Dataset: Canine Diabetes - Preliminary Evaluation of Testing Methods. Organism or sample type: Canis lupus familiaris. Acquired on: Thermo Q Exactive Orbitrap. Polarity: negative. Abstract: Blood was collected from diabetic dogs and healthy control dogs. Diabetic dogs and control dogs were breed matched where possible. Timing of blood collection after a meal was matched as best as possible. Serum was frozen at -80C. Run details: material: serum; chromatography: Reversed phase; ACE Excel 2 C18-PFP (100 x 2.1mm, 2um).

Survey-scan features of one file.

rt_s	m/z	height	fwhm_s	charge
140	254.963	3.7e4	4	-
140	230.908	3.6e4	5	-
140	139.016	3.6e4	5	-
140	403.016	3.5e4	4	-
140	212.037	3.3e4	4	-
141	298.917	2.4e5	11	1
141	239.015	9.2e4	7	-
141	222.969	8.0e4	8	-
141	208.947	5.0e4	209	-
141	228.913	4.4e4	5	-
141	188.018	4.1e4	4	-
141	344.975	4.1e4	6	-
142	300.985	8.0e4	8	-
142	257.819	6.1e4	9	-
143	255.822	5.3e4	8	-
143	160.062	3.9e4	5	-
144	102.056	2.7e5	5	-
144	213.049	6.6e4	5	-
144	257.039	4.4e4	3	-
144	198.936	1.4e5	6	-
144	304.914	3.9e4	5	-
144	231.099	3.7e4	4	-
145	146.939	1.7e5	6	-
145	196.921	6.5e4	6	-
146	89.075	1.0e5	6	-
146	88.899	7.7e4	6	-
146	164.947	4.2e4	13	-
147	263.003	1.0e5	4	-
147	150.018	6.9e4	4	-
147	280.984	5.8e4	4	-
147	308.931	3.7e4	6	-
147	88.902	3.6e4	5	-
148	219.014	1.4e5	5	-
148	152.023	1.1e5	4	-
148	265.019	5.5e4	4	-
148	208.985	5.5e4	4	-
148	210.972	1.0e5	6	-
148	97.004	8.5e4	10	-
148	187.003	8.4e4	4	-
148	274.002	8.2e4	9	-
148	284.025	7.8e4	8	-
148	249.007	6.2e4	6	-
148	266.945	5.9e4	11	-
148	251.077	5.8e4	6	-
148	377.151	5.5e4	6	-
148	214.022	4.7e4	5	-
148	335.066	4.7e4	3	-
148	191.020	4.3e4	10	-
148	213.017	3.5e4	15	-
148	353.994	3.4e4	4	-
149	174.077	3.0e5	6	1
149	260.045	2.9e5	7	1
149	276.017	2.8e5	8	1
149	148.955	2.4e5	10	-
149	132.995	2.0e5	7	-
149	198.075	1.4e5	6	-
149	328.033	6.5e4	7	-
149	131.999	6.2e4	5	-
149	265.989	5.8e4	9	-
149	190.072	5.6e4	11	-
149	462.240	5.3e4	5	-
149	282.010	4.8e4	9	-
149	266.063	4.6e4	7	-
149	82.954	4.5e4	11	-
149	361.107	4.4e4	5	-
149	194.960	3.8e4	8	-
149	288.950	3.8e4	4	-
149	102.020	3.8e4	16	-
149	186.077	3.4e4	3	-
149	136.863	3.2e4	11	-
150	129.019	1.9e5	9	-
150	144.030	1.7e5	6	-
150	279.036	1.1e5	5	-
150	175.025	8.1e4	6	-
150	255.960	3.4e4	6	-
151	173.020	1.1e5	5	-
151	146.082	7.2e4	7	-
151	174.017	7.1e4	5	-
151	217.030	5.1e4	10	-
151	129.031	5.0e4	5	-
151	125.024	4.2e4	60	-
151	252.907	3.8e4	17	-
151	293.014	3.3e4	5	-
152	129.056	1.6e5	11	-
152	215.033	1.4e5	11	-
152	170.871	4.4e4	9	-
152	172.868	3.7e4	7	-
152	304.035	3.6e4	8	-
152	117.019	3.7e5	6	1
152	73.029	6.0e4	6	-
153	173.009	1.2e5	16	-
153	301.000	4.9e4	12	-
154	136.932	5.1e4	123	-
154	344.990	4.9e4	14	-
154	94.925	4.5e4	44	-
154	131.071	3.2e4	6	-
155	230.997	7.0e4	14	-
155	164.058	6.7e4	5	-
156	92.007	1.5e5	87	-
157	128.072	1.5e5	5	-
157	155.083	1.3e5	5	-
158	148.924	7.4e4	5	-
158	150.922	6.1e4	6	-
158	229.083	4.1e4	4	-
159	89.075	1.1e5	6	-
159	88.901	5.9e4	6	-
162	141.019	9.6e4	8	-
162	202.109	3.4e4	7	-
163	292.140	1.3e5	6	1
163	382.135	4.9e4	7	-
163	257.819	4.7e4	42	-
163	225.017	9.6e4	4	-
163	214.988	4.9e4	4	-
164	147.066	7.0e4	6	-
165	180.900	4.9e4	55	-
166	104.954	8.3e4	225	-
166	222.044	6.7e4	11	-
166	304.915	5.0e4	49	-
167	232.903	2.7e5	307	-
167	188.913	2.4e5	227	-
167	344.880	6.1e4	204	-
167	197.808	4.5e4	22	-
167	88.901	6.7e4	8	-
168	258.915	3.2e4	11	-
168	194.049	3.2e4	14	-
169	243.062	2.6e5	5	1
169	289.068	2.0e5	5	1
169	333.058	1.6e5	5	1
169	279.039	9.0e4	5	-
169	281.036	3.7e4	4	-
170	167.046	1.8e5	6	1
170	89.075	8.9e4	6	-
170	88.899	8.3e4	10	-
172	202.941	2.3e5	264	-
174	137.036	3.6e5	6	1
174	392.095	4.6e4	5	-
175	302.099	3.5e5	6	1
175	256.094	2.5e5	6	1
175	292.070	4.7e4	4	-
175	160.044	3.3e4	6	-
175	375.068	3.3e4	6	-
176	147.066	5.8e4	6	-
176	270.994	3.4e4	6	-
178	195.811	3.6e4	32	-
179	202.109	5.0e4	6	-
180	292.140	2.2e5	6	1
180	382.135	9.3e4	6	1
180	307.929	9.2e4	264	-
180	256.955	6.2e4	221	-
180	130.087	4.4e4	7	-
181	203.983	3.7e4	53	-
182	235.022	4.6e4	6	-
183	192.070	1.3e5	6	1
183	273.023	3.9e4	13	-
183	117.056	1.6e5	17	1
184	233.103	3.1e5	11	1
184	89.075	9.7e4	4	-
184	145.051	7.0e4	30	-
184	183.027	5.4e4	14	-
186	147.066	1.4e5	5	-
187	255.822	4.8e4	42	-
189	172.061	7.4e4	6	-
191	167.021	5.5e4	4	-
191	265.093	3.6e4	6	-
191	238.931	3.4e4	11	-
192	197.032	1.1e5	6	-
193	299.917	3.6e4	47	-
194	212.104	6.2e4	5	-
195	257.078	5.6e4	7	-
196	208.917	6.6e4	225	-
197	150.963	1.0e5	268	-
197	302.898	3.2e4	17	-
198	237.091	4.6e4	6	-
199	170.942	3.9e4	14	-
201	192.070	1.2e5	5	-
203	147.066	2.8e5	5	1
203	251.077	6.4e4	4	-
203	378.012	4.5e4	6	-
203	191.020	3.6e4	6	-
203	383.122	3.3e5	4	1
203	186.087	3.0e5	6	-
203	242.067	2.4e5	6	1
203	132.995	2.2e5	6	-
203	100.988	2.0e5	72	-
203	210.972	1.4e5	6	-
203	238.025	1.2e5	6	1
203	389.142	9.0e4	4	-
203	254.074	8.5e4	6	-
203	176.936	8.1e4	281	-
203	354.014	7.8e4	6	-
203	118.987	7.8e4	285	-
203	288.950	7.0e4	6	-
203	224.057	6.6e4	6	-
203	202.969	6.5e4	239	-
203	198.077	5.7e4	6	-
203	131.999	5.6e4	6	-
203	445.093	3.6e4	4	-
203	119.050	3.6e4	4	-
203	231.895	3.5e4	45	-
203	360.032	3.5e4	8	-
203	451.112	3.1e4	3	-
204	310.024	1.9e5	6	1
204	316.042	9.8e4	7	-
204	266.945	9.5e4	7	-
204	325.997	6.7e4	6	-
204	292.044	6.2e4	6	1
204	97.004	5.4e4	6	-
204	323.981	4.6e4	6	1
204	196.062	4.6e4	5	-
204	212.967	4.1e4	11	-
205	102.020	3.6e4	17	-
205	118.992	3.2e4	32	-
205	82.954	3.2e4	17	-
206	89.075	1.3e5	6	-
206	88.899	9.2e4	6	-
206	119.947	4.4e4	10	-
206	206.086	4.3e4	6	-
208	144.067	5.2e4	9	-
209	254.884	3.4e4	6	-
211	177.023	3.5e4	5	-
213	88.965	2.2e5	48	-
213	88.899	8.6e4	5	-
213	160.062	3.6e4	6	-
214	89.075	1.3e5	3	-
214	263.023	1.1e5	15	1
214	179.039	1.1e5	8	-
218	129.019	1.6e5	13	-
219	88.901	8.7e4	3	-
220	89.011	1.8e5	6	-
221	89.075	1.4e5	11	-
222	145.051	2.7e5	6	1
222	144.923	6.3e4	152	-
222	127.040	4.4e4	9	-
226	162.059	1.9e5	6	-
226	230.047	3.9e4	5	-
228	114.056	5.6e4	6	-
229	142.051	1.3e5	7	-
229	250.039	6.5e4	16	-
230	219.077	1.2e5	6	1
230	162.988	4.6e4	193	-
230	180.999	3.9e4	190	-
231	89.075	1.1e5	4	-
231	202.120	8.8e4	6	-
232	157.979	3.8e4	43	-
238	322.898	1.8e5	259	-
238	312.895	4.2e4	176	-
238	170.942	3.8e4	137	-
239	178.958	8.3e4	257	-
239	176.962	6.2e4	215	-
242	92.007	1.6e5	63	-
242	256.974	7.9e4	15	-
244	185.043	8.2e4	6	-
244	246.945	5.8e4	57	-
244	79.957	4.1e4	16	-
244	187.978	4.0e5	16	-
245	300.963	1.3e5	15	-
245	88.901	5.8e4	5	-
247	89.011	1.8e5	7	-
248	100.988	1.5e5	57	-
248	153.023	5.9e4	13	-
249	260.023	2.2e5	10	1
249	222.947	1.1e5	260	-
252	89.075	1.1e5	10	-
252	263.939	3.9e4	95	-
253	188.093	1.5e5	7	-
256	115.040	1.1e5	18	-
256	88.899	8.7e4	5	-
259	142.051	5.6e4	10	-
259	352.931	4.7e4	195	-
261	128.035	1.2e5	7	-
265	89.010	2.3e5	47	-
265	308.930	4.1e4	6	-
267	152.959	3.7e4	128	-
269	89.075	1.0e5	8	-
269	302.898	3.7e4	118	-
270	88.901	5.8e4	4	-
271	418.903	2.0e5	254	-
271	374.913	5.5e4	200	-
272	186.965	1.8e5	290	-
273	201.969	1.5e5	307	-
273	284.918	7.2e4	223	-
273	328.908	5.2e4	83	-
274	100.988	1.4e5	15	-
276	224.963	7.3e4	225	-
276	530.880	4.4e4	215	-
278	230.976	3.4e4	188	-
279	88.966	1.9e5	10	-
281	313.946	3.2e4	19	-
282	88.901	7.0e4	4	-
283	262.936	4.8e5	285	-
285	146.961	2.8e5	315	-
287	230.114	7.2e4	9	-
289	218.946	5.1e5	226	-
289	298.917	2.6e5	140	-
291	203.983	4.4e4	32	-
291	206.973	4.2e4	162	-
291	144.103	7.1e4	8	-
291	188.093	7.0e4	7	-
291	404.081	6.5e4	10	-
291	292.104	5.5e4	9	-
291	248.114	5.3e4	10	-
291	232.082	4.9e4	10	-
291	360.091	3.7e4	8	-
292	204.980	1.7e5	137	-
292	164.836	9.0e4	19	-
292	89.075	8.3e4	13	-
292	88.901	5.1e4	8	-
292	410.094	3.4e4	10	-
292	510.041	3.2e4	10	-
292	316.101	3.2e4	9	-
293	232.974	2.5e5	38	1
293	231.978	6.7e4	23	-
293	210.972	4.2e4	13	-
293	299.917	3.4e4	48	-
294	88.965	2.2e5	37	-
294	195.811	4.6e4	13	-
294	197.022	4.1e4	16	-
294	117.056	4.8e5	7	1
294	197.808	5.8e4	13	-
294	255.822	5.7e4	23	-
295	120.002	3.4e4	66	-
297	160.842	3.2e5	19	-
297	162.839	3.1e5	18	-
298	240.911	8.5e4	150	-
298	232.028	5.8e4	6	-
298	138.965	5.4e4	202	-
298	219.949	3.3e4	36	-
299	257.819	6.4e4	22	-
299	290.948	5.2e4	217	-
299	144.067	3.4e4	5	-
299	89.011	1.6e5	6	-
300	172.970	5.6e4	243	-
302	268.953	6.8e4	228	-
302	144.945	3.7e4	150	-
302	248.960	6.4e4	160	-
303	172.940	2.5e5	268	-
303	100.988	1.6e5	55	-
303	196.921	9.2e4	210	-
304	198.936	1.7e5	212	-
305	111.973	4.5e4	254	-
309	203.056	4.9e4	7	-
311	89.010	2.4e5	23	-
315	88.965	2.3e5	55	-
315	89.075	1.2e5	11	-
315	88.899	8.9e4	7	-
315	88.901	5.2e4	15	-
315	330.923	4.7e4	216	-
317	134.994	2.6e5	286	-
317	156.963	3.9e4	224	-
318	312.942	3.3e5	277	-
318	117.056	7.0e4	10	-
318	246.970	6.2e4	193	-
319	216.930	1.6e5	272	-
319	240.928	1.4e5	224	-
319	334.921	1.3e5	242	-
319	424.920	6.6e4	237	-
319	286.933	4.5e4	120	-
320	290.933	3.3e4	54	-
322	128.981	1.1e5	295	-
323	88.899	8.8e4	8	-
323	235.082	4.2e4	8	-
324	153.023	5.1e5	14	1
325	340.937	4.1e4	93	-
325	89.077	3.4e4	8	-
326	228.960	3.9e5	270	-
326	89.009	2.2e5	21	-
328	84.990	1.8e5	226	-
328	264.091	3.4e4	8	-
337	88.899	7.3e4	3	-
337	288.052	3.6e4	7	-
340	145.051	1.1e5	10	-
341	380.082	6.5e4	7	1
342	134.047	4.1e5	7	1
342	356.085	2.5e5	6	1
342	402.090	1.1e5	6	1
343	266.089	1.6e5	6	1
343	364.068	3.5e4	6	-
345	159.042	4.2e4	9	-
346	100.988	1.2e5	9	-
346	185.043	8.5e4	6	-
346	87.045	5.1e4	5	-
346	247.013	3.5e4	5	-
347	229.033	3.2e4	5	-
351	174.041	3.1e4	7	-
351	288.052	6.3e4	6	-
351	304.914	6.1e4	161	-
351	257.819	3.4e4	7	-
351	332.042	3.2e4	4	-
351	255.822	3.2e4	11	-
353	89.010	1.9e5	29	-
353	245.114	1.7e5	6	1
353	89.075	1.0e5	6	-
353	88.899	8.3e4	7	-
353	189.999	7.3e4	45	-
353	335.109	4.6e4	5	-
354	264.055	1.7e5	7	1
354	100.988	1.1e5	18	-
354	174.004	5.4e4	43	-
354	267.073	3.9e4	5	-
355	92.025	1.0e5	11	-
